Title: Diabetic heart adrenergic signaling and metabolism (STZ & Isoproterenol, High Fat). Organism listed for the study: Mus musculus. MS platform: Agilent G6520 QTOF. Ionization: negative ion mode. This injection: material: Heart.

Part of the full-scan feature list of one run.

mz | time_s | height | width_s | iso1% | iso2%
463.251 | 758 | 1.3e3 | 15 | - | -
276.034 | 763 | 1.5e3 | 76 | - | -
174.047 | 765 | 1.4e3 | 396 | - | -
255.218 | 767 | 1.3e3 | 143 | - | -
250.965 | 778 | 1.6e3 | 11 | - | -
416.246 | 778 | 1.4e3 | 88 | - | -
517.248 | 789 | 1.3e3 | 13 | - | -
435.258 | 792 | 1.3e3 | 30 | - | -
283.246 | 793 | 1.3e3 | 48 | - | -
276.036 | 794 | 1.4e3 | 8 | - | -
405.137 | 795 | 1.7e3 | 31 | 29 | -
211.065 | 795 | 1.4e3 | 56 | - | -
529.260 | 795 | 1.3e3 | 23 | - | -
347.074 | 796 | 1.7e3 | 8 | - | -
297.806 | 798 | 1.3e3 | 49 | - | -
250.966 | 800 | 1.8e3 | 156 | - | -
517.254 | 801 | 1.3e3 | 49 | - | -
434.272 | 802 | 1.4e3 | 64 | - | -
276.034 | 805 | 1.3e3 | 59 | - | -
194.894 | 807 | 4.0e3 | 225 | - | -
463.251 | 807 | 1.7e3 | 48 | - | -
161.831 | 807 | 1.7e3 | 176 | - | -
443.110 | 811 | 1.7e3 | 26 | - | -
529.264 | 811 | 1.3e3 | 53 | - | -
635.327 | 813 | 1.9e3 | 166 | - | -
195.798 | 813 | 1.4e3 | 49 | - | -
515.255 | 819 | 1.7e3 | 12 | - | -
405.138 | 819 | 1.7e3 | 38 | - | -
327.004 | 823 | 2.4e3 | 63 | - | -
159.834 | 824 | 1.7e3 | 320 | - | -
272.871 | 825 | 1.3e3 | 10 | - | -
310.885 | 829 | 1.6e3 | 67 | 33 | -
136.880 | 831 | 1.3e3 | 129 | - | -
388.112 | 836 | 1.6e3 | 66 | - | -
297.805 | 836 | 1.3e3 | 34 | - | -
336.880 | 838 | 1.6e3 | 49 | - | -
473.253 | 839 | 1.4e3 | 91 | - | -
405.143 | 846 | 1.3e3 | 15 | - | -
211.065 | 856 | 1.4e3 | 137 | - | -
272.868 | 857 | 1.3e3 | 158 | - | -
